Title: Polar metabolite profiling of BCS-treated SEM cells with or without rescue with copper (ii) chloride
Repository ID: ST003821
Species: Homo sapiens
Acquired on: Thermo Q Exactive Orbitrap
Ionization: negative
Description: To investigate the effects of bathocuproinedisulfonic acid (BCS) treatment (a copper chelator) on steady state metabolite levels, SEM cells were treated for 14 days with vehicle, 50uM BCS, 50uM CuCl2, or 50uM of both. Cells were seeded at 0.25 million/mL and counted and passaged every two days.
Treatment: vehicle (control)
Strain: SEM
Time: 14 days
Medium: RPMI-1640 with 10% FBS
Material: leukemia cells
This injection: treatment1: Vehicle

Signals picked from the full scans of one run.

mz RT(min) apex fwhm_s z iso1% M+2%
169.098 8.92 1.0e5 13 - - -
425.094 8.94 1.8e6 10 1 16 -
365.054 8.94 1.6e6 16 1 16 -
433.080 8.94 1.6e6 10 1 19 4
451.073 8.94 1.2e6 7 1 14 -
664.120 8.94 8.6e5 12 1 28 8
151.040 8.94 7.5e5 598 - - -
241.036 8.94 5.3e5 10 - - -
312.037 8.94 4.6e5 13 - - -
364.057 8.94 4.2e5 15 - - -
423.078 8.94 4.2e5 11 1 21 -
432.084 8.94 3.9e5 10 - - -
153.019 8.94 3.5e5 36 - - -
143.071 8.94 3.1e5 581 - - -
343.068 8.94 3.0e5 13 - - -
205.160 8.94 1.9e5 404 - - -
213.041 8.94 1.9e5 36 - - -
143.035 8.94 1.8e5 42 - - -
290.055 8.94 1.8e5 12 - - -
333.083 8.94 1.5e5 9 - - -
311.062 8.94 1.4e5 22 - - -
155.035 8.94 9.9e4 21 - - -
421.062 8.96 1.5e5 7 - - -
401.052 8.96 1.3e5 8 - - -
353.089 8.96 1.2e5 19 - - -
119.035 8.97 7.7e5 25 - - -
395.083 8.97 3.1e5 12 - - -
136.040 8.97 2.6e5 15 - - -
197.046 8.97 2.3e5 12 - - -
331.555 8.97 2.1e5 9 - - -
169.051 8.97 1.4e5 15 - - -
103.040 8.97 1.4e5 42 - - -
411.078 8.97 9.9e4 7 - - -
439.073 8.99 1.1e5 7 - - -
321.081 8.99 8.6e5 18 1 9 -
215.020 8.99 4.2e5 60 - - -
371.047 8.99 2.5e5 9 - - -
416.101 8.99 2.4e5 18 - - -
393.068 8.99 2.3e5 10 1 22 -
499.051 8.99 1.9e5 7 - - -
154.947 8.99 1.7e5 40 - - -
286.978 8.99 1.6e5 10 - - -
384.060 8.99 1.5e5 9 - - -
354.992 8.99 1.2e5 12 - - -
118.041 8.99 1.1e5 39 - - -
169.000 8.99 1.1e5 7 - - -
217.035 9.02 1.7e6 13 1 8 -
249.022 9.02 6.6e5 9 - - -
295.885 9.02 6.3e5 12 - - -
297.883 9.02 4.4e5 13 - - -
261.062 9.02 4.3e5 15 - - -
294.055 9.02 3.0e5 13 - - -
467.086 9.02 2.9e5 18 - - -
248.973 9.02 2.6e5 61 - - -
203.020 9.02 1.9e5 27 - - -
151.025 9.02 1.8e5 34 - - -
79.957 9.02 1.8e5 12 - - -
333.027 9.02 1.6e5 24 - - -
521.033 9.02 1.6e5 8 - - -
338.017 9.02 1.6e5 18 - - -
164.000 9.02 1.5e5 7 - - -
135.045 9.02 1.4e5 42 - - -
280.983 9.02 1.4e5 40 - - -
431.064 9.02 1.4e5 10 - - -
236.105 9.02 1.3e5 48 - - -
365.002 9.02 1.2e5 16 - - -
99.045 9.02 1.2e5 18 - - -
243.070 9.02 1.1e5 18 - - -
187.061 9.02 1.1e5 40 - - -
389.053 9.02 1.1e5 13 - - -
299.880 9.02 1.0e5 12 - - -
251.019 9.02 1.0e5 7 - - -
96.985 9.02 1.0e5 19 - - -
379.069 9.02 9.6e4 16 - - -
418.001 9.04 1.1e5 9 - - -
271.004 9.04 1.5e6 10 1 4 8
168.043 9.04 1.1e6 13 - - -
125.007 9.04 2.1e5 7 - - -
519.980 9.04 2.1e5 14 - - -
134.018 9.04 1.1e5 9 - - -
397.025 9.06 1.2e5 12 - - -
446.095 9.06 9.7e4 10 - - -
313.041 9.07 2.0e5 21 - - -
339.058 9.07 1.3e5 19 - - -
111.045 9.07 1.1e5 13 - - -
303.045 9.07 1.0e5 21 - - -
292.059 9.09 5.0e5 9 - - -
456.087 9.09 3.6e5 15 - - -
288.040 9.09 2.0e5 3 - - -
275.021 9.09 1.4e5 16 - - -
349.078 9.11 6.3e5 15 1 17 3
305.032 9.11 4.1e5 10 1 6 -
293.033 9.11 1.4e5 21 - - -
346.056 9.12 7.4e5 10 - - -
335.043 9.12 5.3e5 15 - - -
319.067 9.12 2.8e5 16 - - -
338.062 9.12 2.5e5 20 - - -
145.056 9.12 2.2e5 6 - - -
329.072 9.12 2.1e5 9 - - -
327.057 9.12 2.1e5 8 - - -
351.038 9.12 2.1e5 41 - - -
343.052 9.12 1.8e5 13 - - -
335.095 9.12 1.8e5 17 1 32 -
277.037 9.12 1.7e5 19 - - -
207.051 9.12 1.6e5 15 - - -
295.047 9.12 1.2e5 27 - - -
310.021 9.12 1.2e5 7 - - -
133.087 9.12 1.0e5 34 - - -
253.036 9.12 1.0e5 10 - - -
309.083 9.14 1.8e5 17 - - -
355.051 9.14 1.5e5 11 1 12 -
346.992 9.14 8.1e5 25 1 15 -
242.067 9.14 8.0e5 29 - - -
187.025 9.14 6.4e5 10 - - -
289.068 9.14 3.2e5 7 - - -
146.059 9.14 2.6e5 10 - - -
345.083 9.14 2.5e5 10 1 19 -
314.965 9.14 2.5e5 19 - - -
345.996 9.14 2.5e5 18 - - -
367.069 9.14 1.8e5 13 - - -
109.041 9.14 1.6e5 12 - - -
183.018 9.14 1.5e5 10 - - -
173.082 9.14 1.4e5 230 - - -
311.042 9.14 1.2e5 27 - - -
424.970 9.14 1.1e5 18 - - -
129.039 9.14 1.1e5 13 - - -
356.150 9.14 1.1e5 9 - - -
150.002 9.14 1.0e5 37 - - -
787.121 9.14 1.0e5 9 - - -
329.087 9.14 9.9e4 9 - - -
475.003 9.14 9.5e4 12 - - -
333.092 9.16 1.6e5 10 - - -
313.113 9.17 1.0e6 7 1 10 -
193.035 9.17 4.5e5 18 - - -
319.028 9.17 1.3e5 7 - - -
481.165 9.17 1.3e5 6 - - -
124.988 9.17 1.1e5 30 - - -
166.023 9.17 1.1e5 15 - - -
155.072 9.17 1.1e5 39 - - -
395.064 9.17 1.0e5 16 - - -
245.078 9.19 2.1e5 9 - - -
253.057 9.19 8.7e5 11 1 9 -
186.005 9.19 5.5e5 12 - - -
371.064 9.19 4.2e5 15 1 21 -
307.031 9.19 3.2e5 12 - - -
212.057 9.19 3.1e5 40 - - -
309.046 9.19 2.5e5 15 - - -
808.176 9.19 2.1e5 9 - - -
200.057 9.19 1.7e5 9 - - -
236.988 9.19 1.6e5 21 - - -
125.036 9.19 1.1e5 10 - - -
144.030 9.19 1.0e5 24 - - -
84.009 9.19 1.0e5 31 - - -
315.036 9.19 9.8e4 7 - - -
111.045 9.19 9.7e4 7 - - -
171.030 9.22 4.5e5 28 - - -
379.089 9.22 3.9e5 27 - - -
427.036 9.22 3.7e5 13 1 14 9
173.046 9.22 3.3e5 24 - - -
497.096 9.22 2.3e5 12 1 20 -
313.057 9.22 2.3e5 21 - - -
427.091 9.22 1.5e5 10 - - -
265.036 9.22 1.2e5 9 - - -
425.073 9.22 1.2e5 14 - - -
303.036 9.22 1.2e5 23 - - -
332.976 9.22 1.1e5 16 - - -
73.570 9.22 1.1e5 7 - - -
504.017 9.22 1.1e5 10 - - -
426.040 9.22 9.9e4 10 - - -
540.053 9.24 1.2e6 10 1 20 5
273.025 9.24 1.1e6 36 1 13 -
289.056 9.24 3.9e5 30 - - -
373.079 9.24 1.5e5 15 - - -
405.031 9.24 1.0e5 12 - - -
395.008 9.24 9.5e4 71 - - -
243.015 9.24 1.1e6 12 1 12 -
218.067 9.24 6.7e5 10 - - -
299.098 9.24 4.0e5 9 1 15 -
271.987 9.24 1.1e5 12 - - -
152.035 9.24 1.0e5 13 - - -
505.013 9.26 3.4e5 11 1 20 9
295.067 9.27 2.2e5 30 - - -
416.947 9.27 1.3e5 31 - - -
261.073 9.29 9.7e5 10 - - -
114.020 9.29 6.0e5 16 - - -
333.084 9.29 2.9e5 9 - - -
258.034 9.29 1.9e5 23 - - -
317.052 9.29 1.8e5 48 1 9 -
563.950 9.29 1.4e5 16 1 36 -
113.036 9.32 1.1e6 12 - - -
251.041 9.32 5.6e5 30 1 12 -
285.082 9.32 4.2e5 8 - - -
291.072 9.32 2.0e5 13 - - -
185.009 9.32 1.8e5 16 - - -
88.040 9.32 1.3e5 16 - - -
367.052 9.32 9.4e4 12 - - -
233.971 9.34 3.5e5 26 - - -
153.028 9.34 3.9e5 13 - - -
195.030 9.34 2.5e5 31 - - -
375.057 9.34 1.4e5 31 - - -
341.109 9.34 1.2e5 12 - - -
347.098 9.34 1.0e5 16 - - -
275.052 9.34 1.0e5 6 - - -
257.030 9.37 1.6e6 27 - - -
159.041 9.37 3.9e5 37 - - -
145.051 9.37 2.6e5 364 - - -
198.954 9.37 1.5e5 36 - - -
356.999 9.37 1.0e5 28 - - -
322.058 9.37 9.9e4 25 - - -
162.041 9.39 2.2e5 39 - - -
100.986 9.39 1.7e5 42 - - -
467.067 9.39 1.5e5 15 - - -
135.971 9.39 1.4e5 39 - - -
258.921 9.39 1.3e5 15 - - -
99.045 9.39 1.2e5 21 - - -
219.051 9.42 3.6e5 15 - - -
178.036 9.42 2.2e5 24 - - -
155.035 9.42 1.3e5 28 - - -
145.124 9.42 9.9e4 9 - - -
300.082 9.44 1.4e5 4 - - -
387.058 9.46 1.9e5 24 - - -
335.042 9.47 5.3e5 14 1 12 -
332.060 9.47 2.0e5 9 - - -
334.047 9.47 1.5e5 13 - - -
239.020 9.47 1.5e5 27 - - -
403.942 9.49 1.4e5 7 - - -
460.960 9.49 9.9e5 7 1 17 7
344.977 9.49 6.3e5 12 1 11 -
535.027 9.49 4.7e5 15 1 20 -
625.952 9.49 3.8e5 9 1 31 24
231.062 9.49 3.4e5 11 - - -
169.014 9.49 3.4e5 13 - - -
169.026 9.49 3.2e5 15 - - -
266.999 9.49 2.8e5 15 - - -
301.057 9.49 2.8e5 19 - - -
175.025 9.49 2.5e5 12 - - -
185.969 9.49 2.2e5 30 - - -
205.036 9.49 1.9e5 27 - - -
184.979 9.49 1.8e5 12 - - -
343.031 9.49 1.6e5 19 - - -
83.014 9.49 1.6e5 39 - - -
302.100 9.49 1.5e5 10 - - -
562.057 9.49 1.4e5 11 - - -
422.954 9.49 9.6e4 7 - - -
229.035 9.51 6.4e5 26 - - -
399.012 9.51 3.5e5 6 1 21 -
401.074 9.51 1.3e5 22 - - -
173.009 9.52 7.2e5 55 - - -
211.025 9.52 5.7e5 12 - - -
372.971 9.52 3.9e5 12 - - -
391.089 9.52 3.8e5 30 - - -
138.986 9.52 3.7e5 19 - - -
363.038 9.52 3.5e5 15 - - -
199.025 9.52 3.2e5 43 - - -
263.041 9.52 2.6e5 31 - - -
337.042 9.52 2.3e5 9 - - -
359.045 9.52 2.0e5 9 - - -
422.004 9.52 1.9e5 9 - - -
139.004 9.52 1.7e5 30 - - -
166.015 9.52 1.7e5 61 - - -
329.061 9.52 1.6e5 12 - - -
390.982 9.52 1.6e5 24 - - -
139.023 9.52 1.6e5 51 - - -
123.045 9.52 1.4e5 36 - - -
329.052 9.52 1.3e5 17 - - -
133.087 9.52 1.3e5 13 - - -
343.980 9.52 1.2e5 12 - - -
262.056 9.52 1.2e5 12 - - -
113.061 9.52 1.2e5 40 - - -
531.976 9.52 1.2e5 10 - - -
362.041 9.52 1.1e5 7 - - -
423.056 9.52 1.0e5 4 - - -
463.052 9.52 1.0e5 13 - - -
342.961 9.52 9.7e4 15 - - -
277.057 9.53 1.4e6 39 - - -
333.047 9.53 5.4e5 18 - - -
316.981 9.53 9.9e4 6 - - -
146.040 9.54 1.5e6 7 - - -
185.987 9.54 5.1e5 9 - - -
145.998 9.54 4.6e5 7 - - -
331.055 9.54 4.0e5 9 - - -
332.076 9.54 3.9e5 41 - - -
243.062 9.54 3.5e5 9 - - -
265.083 9.54 3.2e5 7 1 19 -
294.994 9.54 2.9e5 13 - - -
361.078 9.54 2.8e5 13 - - -
146.035 9.54 2.3e5 9 - - -
233.030 9.54 1.9e5 19 - - -
682.133 9.54 1.8e5 11 - - -
144.067 9.54 1.8e5 18 - - -
142.999 9.54 1.8e5 36 - - -
183.030 9.54 1.7e5 43 - - -
157.014 9.54 1.7e5 18 - - -
299.041 9.54 1.7e5 19 - - -
274.057 9.54 1.6e5 10 - - -
128.040 9.54 1.6e5 7 - - -
110.025 9.54 1.5e5 15 - - -
250.093 9.54 1.4e5 7 - - -
339.960 9.54 1.3e5 7 - - -
88.988 9.54 1.2e5 39 - - -
328.077 9.54 1.1e5 10 - - -
285.025 9.54 1.0e5 10 - - -
159.103 9.54 9.5e4 6 - - -
439.091 9.54 9.4e4 13 - - -
253.035 9.54 9.4e4 15 - - -
337.063 9.56 7.6e5 9 - - -
250.020 9.56 3.3e5 10 - - -
353.037 9.56 2.3e5 10 - - -
327.997 9.56 2.3e5 9 - - -
345.083 9.56 2.2e5 9 - - -
357.134 9.56 2.2e5 9 - - -
168.028 9.56 1.8e6 15 - - -
121.029 9.56 1.7e6 227 - - -
104.035 9.56 8.7e5 13 - - -
255.015 9.56 6.7e5 18 - - -
144.007 9.56 6.6e5 15 - - -
149.024 9.56 6.2e5 30 - - -
265.057 9.56 5.6e5 31 - - -
334.076 9.56 4.7e5 34 1 14 -
305.052 9.56 4.7e5 37 - - -
152.989 9.56 4.3e5 128 - - -
377.073 9.56 3.9e5 15 - - -
272.089 9.56 3.9e5 36 1 6 -
177.041 9.56 3.2e5 13 - - -
108.042 9.56 3.2e5 15 - - -
319.067 9.56 3.1e5 13 - - -
241.035 9.56 3.0e5 10 - - -
292.068 9.56 2.8e5 10 - - -
407.084 9.56 2.8e5 13 - - -
232.046 9.56 2.7e5 10 - - -
326.073 9.56 2.6e5 13 - - -
321.096 9.56 2.2e5 9 - - -
249.062 9.56 2.1e5 13 - - -
207.051 9.56 1.9e5 12 - - -
405.067 9.56 1.9e5 13 - - -
349.020 9.56 1.8e5 9 1 11 -
279.036 9.56 1.7e5 31 - - -
172.062 9.56 1.7e5 12 - - -
278.060 9.56 1.7e5 31 - - -
245.078 9.56 1.7e5 9 - - -
293.099 9.56 1.6e5 10 - - -
309.019 9.56 1.4e5 6 - - -
281.051 9.56 1.4e5 33 - - -
419.084 9.56 1.4e5 9 - - -
397.989 9.56 1.3e5 6 - - -
377.030 9.56 1.3e5 6 - - -
360.056 9.56 1.2e5 12 - - -
399.057 9.56 1.2e5 10 - - -
231.051 9.56 1.2e5 34 - - -
273.061 9.56 1.2e5 24 - - -
363.057 9.56 1.2e5 13 - - -
381.104 9.56 1.1e5 10 - - -
282.993 9.56 1.0e5 12 - - -
256.046 9.56 9.6e4 19 - - -
341.052 9.58 3.2e5 15 1 9 -
453.091 9.58 1.0e5 34 - - -
249.024 9.58 9.7e4 15 - - -
290.052 9.59 1.8e6 12 1 14 -
409.099 9.59 1.1e6 36 1 16 2
246.062 9.59 9.3e5 12 1 7 -
147.043 9.59 9.1e5 9 - - -
74.025 9.59 8.0e5 12 - - -
134.049 9.59 4.4e5 12 - - -
228.051 9.59 4.3e5 10 - - -
323.042 9.59 4.1e5 12 1 33 -
221.030 9.59 3.3e5 16 - - -
272.041 9.59 3.1e5 17 - - -
309.046 9.59 2.8e5 21 - - -
167.035 9.59 2.6e5 36 - - -
151.056 9.59 2.5e5 7 - - -
389.074 9.59 2.5e5 26 - - -
123.009 9.59 2.4e5 67 - - -
202.072 9.59 2.4e5 7 - - -
184.002 9.59 2.2e5 7 - - -
189.041 9.59 2.1e5 18 - - -
142.015 9.59 2.1e5 15 - - -
145.193 9.59 2.1e5 10 - - -
232.083 9.59 2.1e5 9 - - -
365.073 9.59 2.1e5 12 - - -
271.046 9.59 2.0e5 16 - - -
161.029 9.59 2.0e5 22 - - -
453.089 9.59 1.9e5 13 - - -
146.906 9.59 1.8e5 6 - - -
359.063 9.59 1.8e5 15 - - -
321.047 9.59 1.7e5 20 - - -
77.028 9.59 1.5e5 10 - - -
127.076 9.59 1.5e5 71 - - -
116.035 9.59 1.5e5 30 - - -
202.004 9.59 1.4e5 12 - - -
155.071 9.59 1.4e5 6 - - -
345.047 9.59 1.4e5 7 - - -
435.079 9.59 1.2e5 26 - - -
186.026 9.59 1.2e5 12 - - -
363.094 9.59 1.2e5 12 - - -
371.974 9.59 1.1e5 12 - - -
373.042 9.59 1.1e5 18 - - -
264.983 9.59 1.1e5 10 - - -
320.081 9.59 1.1e5 7 - - -
251.020 9.59 1.1e5 13 - - -
425.095 9.59 1.1e5 16 - - -
